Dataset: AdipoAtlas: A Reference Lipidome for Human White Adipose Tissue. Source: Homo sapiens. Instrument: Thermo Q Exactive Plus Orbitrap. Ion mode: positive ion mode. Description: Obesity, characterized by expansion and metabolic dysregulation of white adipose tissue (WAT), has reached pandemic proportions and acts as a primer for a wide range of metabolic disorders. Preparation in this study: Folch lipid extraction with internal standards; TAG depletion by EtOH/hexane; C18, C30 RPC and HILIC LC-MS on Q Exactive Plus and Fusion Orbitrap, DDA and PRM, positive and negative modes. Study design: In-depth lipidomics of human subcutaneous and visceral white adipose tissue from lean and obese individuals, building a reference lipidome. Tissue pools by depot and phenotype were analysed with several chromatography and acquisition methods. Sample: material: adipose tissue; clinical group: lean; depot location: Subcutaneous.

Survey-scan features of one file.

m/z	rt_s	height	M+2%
257.211	58	3.0e5	-
658.510	59	2.4e6	-
297.242	59	1.6e6	-
337.117	59	1.5e6	-
731.534	59	1.3e6	-
544.296	59	8.8e5	-
832.552	59	6.0e5	-
253.216	59	5.5e5	-
886.609	59	5.4e5	-
461.333	59	5.3e5	-
583.429	59	4.4e5	-
297.111	59	3.4e5	-
885.638	59	3.4e5	-
150.103	59	2.8e5	-
277.105	59	2.6e6	-
630.479	59	2.1e6	-
722.505	59	1.8e6	-
858.578	59	1.7e6	-
616.463	59	1.4e6	-
438.808	59	8.6e5	-
490.384	59	6.9e5	-
772.614	59	6.8e5	-
454.356	59	6.2e5	-
200.034	59	6.1e5	-
176.981	59	5.9e5	-
368.200	59	5.8e5	-
674.469	59	4.7e5	-
220.002	59	4.4e5	-
782.456	59	4.4e5	-
372.259	59	3.2e5	-
908.153	59	3.2e5	-
251.201	59	2.4e5	-
218.007	60	1.1e6	-
828.604	60	6.4e5	-
447.348	60	5.2e5	-
744.583	60	5.0e5	-
274.122	60	3.7e5	-
260.139	60	3.2e5	-
426.768	60	3.0e5	-
205.118	60	4.3e5	-
487.343	61	6.2e5	-
871.622	61	2.6e5	-
225.133	61	1.3e6	-
474.335	61	1.2e6	-
239.156	61	9.4e5	-
215.089	61	5.1e5	-
191.103	61	5.0e5	-
155.129	61	4.0e5	-
256.182	61	4.0e5	-
879.620	61	3.2e5	-
160.973	61	3.2e5	-
512.899	61	3.0e5	-
152.082	61	2.4e5	-
367.196	62	2.7e6	-
688.520	62	2.2e6	12
163.098	62	2.1e6	-
702.535	62	1.7e6	-
674.505	62	1.7e6	-
433.302	62	1.5e6	-
802.588	62	1.4e6	-
477.328	62	1.1e6	-
488.307	62	9.1e5	-
716.552	62	8.2e5	-
708.489	62	8.1e5	-
476.369	62	7.0e5	-
425.293	62	6.1e5	-
670.473	62	5.7e5	-
617.466	62	5.2e5	-
243.196	62	4.7e5	-
315.196	62	4.5e5	-
634.444	62	4.2e5	-
469.361	62	4.2e5	-
770.598	62	3.5e5	-
915.648	62	3.3e5	-
470.260	62	3.1e5	-
887.613	62	3.0e5	-
858.109	62	2.8e5	-
293.211	62	2.7e5	-
802.515	62	2.3e5	-
462.343	62	8.8e5	-
903.608	62	5.3e5	-
578.523	62	3.4e5	-
662.476	62	3.1e5	-
409.331	62	2.4e5	-
358.243	63	1.4e6	-
474.291	63	6.6e5	-
374.238	63	6.0e5	-
767.534	63	5.8e5	-
437.790	63	5.5e5	-
872.630	63	5.0e5	-
216.095	63	3.4e5	-
603.535	63	3.3e5	-
901.633	63	3.0e5	-
256.182	63	3.0e5	-
605.550	63	2.4e5	-
164.093	63	2.3e5	-
151.098	63	2.1e6	-
153.113	63	1.9e6	-
165.114	63	1.7e6	-
190.109	63	8.2e5	-
192.124	63	7.2e5	-
197.038	63	6.8e5	-
176.093	63	5.6e5	-
194.140	63	5.4e5	-
179.129	63	5.1e5	-
154.097	63	4.1e5	-
448.781	63	3.8e5	-
463.378	63	2.9e5	-
814.624	63	2.5e5	-
764.543	64	8.4e5	-
341.200	64	5.1e5	-
512.398	64	4.5e5	-
751.481	64	3.5e5	-
505.359	64	3.5e5	-
894.137	64	3.2e5	-
749.534	64	3.0e5	-
478.332	64	2.8e5	-
742.561	65	1.9e6	-
460.821	65	1.6e6	-
509.356	65	1.1e6	-
660.489	65	1.1e6	-
902.604	65	1.1e6	-
846.615	65	8.5e5	-
577.519	65	8.0e5	-
675.508	65	7.2e5	-
165.051	65	6.7e5	-
788.609	65	6.4e5	-
648.460	65	4.8e5	-
718.495	65	4.4e5	-
766.559	65	4.1e5	-
322.134	65	2.8e5	-
283.182	65	2.6e5	-
766.531	65	1.4e6	-
569.542	65	4.7e5	-
816.640	65	4.4e5	-
684.489	65	4.3e5	-
556.424	65	3.9e5	-
214.084	65	3.6e5	-
150.103	65	3.4e5	-
498.883	65	3.4e5	-
368.228	65	2.9e5	-
804.531	65	2.8e5	-
1041.843	65	2.8e5	-
229.180	65	2.5e5	-
185.111	66	4.0e5	-
215.089	66	3.7e5	-
417.296	66	3.6e5	-
260.165	66	3.4e5	-
497.351	66	3.4e5	-
381.143	66	5.1e5	-
876.579	66	4.3e5	-
317.211	66	3.8e5	-
549.386	66	3.7e5	-
461.279	67	1.2e6	-
498.382	67	7.3e5	-
329.236	67	3.9e5	-
432.324	67	2.6e5	-
878.599	67	2.5e5	-
321.131	67	1.9e6	-
404.293	67	1.8e6	-
161.065	67	6.7e5	-
656.458	67	6.7e5	-
706.502	67	4.0e5	-
215.164	67	3.9e5	-
245.078	67	3.4e5	-
301.198	67	3.0e5	-
150.027	67	2.7e5	-
818.583	68	2.0e6	19
496.348	68	1.9e6	-
521.355	68	1.0e6	-
746.561	68	1.0e6	-
192.123	68	9.3e5	-
418.309	68	8.4e5	-
402.233	68	6.1e5	-
297.154	68	4.2e5	-
235.129	68	4.1e5	-
752.515	68	4.1e5	-
916.150	68	4.0e5	-
189.055	68	3.5e5	-
929.664	68	3.1e5	-
444.271	68	2.9e5	-
246.206	68	2.5e6	-
482.834	68	1.9e6	-
732.547	68	1.4e6	-
411.222	68	1.4e6	-
862.625	68	1.1e6	-
718.531	68	1.0e6	-
439.351	68	8.6e5	-
588.323	68	8.4e5	-
678.973	68	7.1e5	-
946.631	68	6.2e5	-
509.858	68	5.0e5	-
534.411	68	4.6e5	-
432.288	68	4.5e5	-
518.317	68	3.6e5	-
860.667	68	3.5e5	-
286.201	68	3.5e5	-
406.771	68	3.1e5	-
328.233	69	2.4e6	-
656.959	69	4.8e5	-
255.064	69	4.6e5	-
467.847	69	3.8e5	-
440.340	69	3.7e5	-
425.836	69	3.6e5	-
456.280	69	3.3e5	-
284.295	69	2.6e5	-
530.281	69	2.4e5	-
230.129	69	1.6e6	-
692.487	69	7.3e5	-
286.186	69	6.4e5	-
300.212	69	5.4e5	-
520.395	69	4.4e5	-
300.195	69	4.2e5	-
422.775	69	3.2e5	-
412.306	69	3.0e5	-
924.148	69	2.5e5	-
204.186	69	2.3e5	-
808.568	70	1.3e6	-
810.557	70	1.1e6	-
402.270	70	1.0e6	-
269.159	70	1.0e6	-
389.178	70	9.4e5	-
678.471	70	8.6e5	-
454.839	70	8.0e5	-
438.342	70	6.7e5	-
704.516	70	6.5e5	-
728.515	70	6.0e5	-
788.552	70	5.4e5	-
828.544	70	5.1e5	-
418.265	70	4.5e5	-
256.263	70	4.2e5	-
430.255	70	4.2e5	-
790.588	70	4.1e5	-
300.299	70	4.0e5	-
777.576	70	3.7e5	-
890.641	70	3.5e5	-
832.635	70	3.4e5	-
762.521	70	3.3e5	-
974.662	70	3.2e5	-
693.489	70	3.2e5	-
563.364	70	2.9e5	-
464.446	70	2.9e5	-
532.333	70	2.5e5	-
467.345	70	6.4e5	-
425.335	70	5.8e5	-
165.077	70	5.5e5	-
741.523	70	2.9e5	-
593.412	70	2.8e5	-
920.606	70	2.7e5	-
184.133	70	2.7e5	-
462.353	70	2.6e5	-
534.913	70	2.4e5	-
153.114	71	2.4e6	-
163.098	71	1.8e6	-
568.457	71	1.0e6	-
176.093	71	7.0e5	-
179.093	71	4.6e5	-
217.120	71	3.7e5	-
231.132	71	2.4e5	-
151.098	71	2.3e6	-
165.114	71	2.0e6	-
397.303	71	1.5e6	-
414.295	71	9.4e5	-
190.109	71	9.0e5	-
404.311	71	8.3e5	-
180.124	71	7.4e5	-
204.125	71	6.0e5	-
152.118	71	5.7e5	-
470.794	71	5.1e5	-
459.803	71	5.0e5	-
531.871	71	4.7e5	-
175.098	71	4.2e5	-
231.135	71	4.2e5	-
247.210	71	4.1e5	-
243.159	71	4.0e5	-
233.151	71	3.3e5	-
284.286	71	3.3e5	-
679.474	71	2.9e5	-
520.897	71	2.9e5	-
166.098	71	2.7e5	-
589.326	71	2.6e5	-
213.135	71	2.5e5	-
540.426	72	2.4e6	-
429.252	72	2.0e6	-
269.211	72	1.3e6	-
328.212	72	1.2e6	-
454.337	72	1.1e6	-
295.227	72	9.6e5	-
776.573	72	7.7e5	-
169.122	72	7.2e5	-
330.227	72	5.7e5	-
351.980	72	4.8e5	-
187.133	72	4.6e5	-
241.180	72	4.0e5	-
183.138	72	3.5e5	-
201.149	72	3.1e5	-
215.089	72	3.0e5	-
281.175	72	2.6e5	-
301.216	72	2.5e5	-
253.216	72	2.4e5	-
223.169	72	2.4e5	-
302.233	72	9.4e5	-
313.237	72	8.2e5	-
279.232	72	7.4e5	-
155.107	72	7.1e5	-
285.206	72	6.8e5	-
295.191	72	6.6e5	-
239.164	72	4.9e5	-
469.306	72	4.3e5	-
197.117	72	4.1e5	-
274.201	72	3.6e5	-
257.175	72	3.5e5	-
271.190	72	3.4e5	-
173.117	72	3.0e5	-
209.116	72	2.8e5	-
293.175	72	2.7e5	-
193.122	72	2.4e5	-
440.322	73	2.4e6	-
297.243	73	1.3e6	-
215.128	73	8.3e5	-
267.196	73	7.7e5	-
315.253	73	6.3e5	-
299.258	73	5.9e5	-
287.222	73	5.2e5	-
317.269	73	5.2e5	-
281.248	73	4.3e5	-
701.487	73	3.9e5	-
356.352	73	3.7e5	-
333.167	73	3.5e5	-
235.169	73	3.4e5	-
195.099	73	3.2e5	-
332.280	73	3.1e5	-
199.133	73	3.1e5	-
239.994	73	2.8e5	-
834.578	73	2.6e6	14
433.204	73	1.6e6	-
918.599	73	1.6e6	-
862.607	73	1.0e6	-
714.500	73	7.3e5	-
454.301	73	6.2e5	-
358.368	73	4.4e5	-
460.857	73	4.3e5	-
300.281	73	4.1e5	-
428.784	73	4.1e5	-
283.190	73	4.1e5	-
352.231	73	3.9e5	-
344.214	73	3.7e5	-
319.227	73	3.3e5	-
742.530	73	2.8e5	-
293.211	73	2.7e5	-
356.243	73	2.7e5	-
185.117	74	1.9e6	-
436.328	74	1.1e6	-
159.028	74	1.1e6	-
272.222	74	1.1e6	-
531.369	74	7.1e5	-
565.381	74	6.7e5	-
455.249	74	6.6e5	-
254.211	74	6.5e5	-
213.017	74	5.7e5	-
207.099	74	5.5e5	-
411.319	74	3.9e5	-
261.017	74	3.6e5	-
390.797	74	3.6e5	-
241.143	74	3.2e5	-
288.217	74	3.0e5	-
684.489	74	2.6e5	-
227.175	74	1.4e6	-
518.361	74	1.3e6	-
461.363	74	1.2e6	-
273.084	74	8.4e5	-
700.986	74	7.9e5	-
201.112	74	6.2e5	-
468.971	74	5.5e5	-
350.207	74	4.9e5	-
269.175	74	4.7e5	-
353.153	74	3.7e5	-
255.195	74	2.8e5	-
715.503	74	2.7e5	-
289.237	74	2.5e5	-
182.093	75	7.1e5	-
762.557	75	4.9e5	-
215.089	75	3.9e5	-
258.206	75	3.6e5	-
181.108	75	3.6e5	-
330.337	75	3.3e5	-
466.285	75	2.8e5	-
390.295	75	7.0e5	-
219.135	75	5.2e5	-
412.290	75	4.3e5	-
181.145	75	4.1e5	-
478.234	75	3.5e5	-
437.332	75	2.8e5	-
309.170	75	2.8e5	-
434.208	75	2.7e5	-
240.196	75	2.4e5	-
158.154	76	1.4e6	-
365.157	76	1.3e6	-
372.259	76	1.2e6	-
489.358	76	8.7e5	-
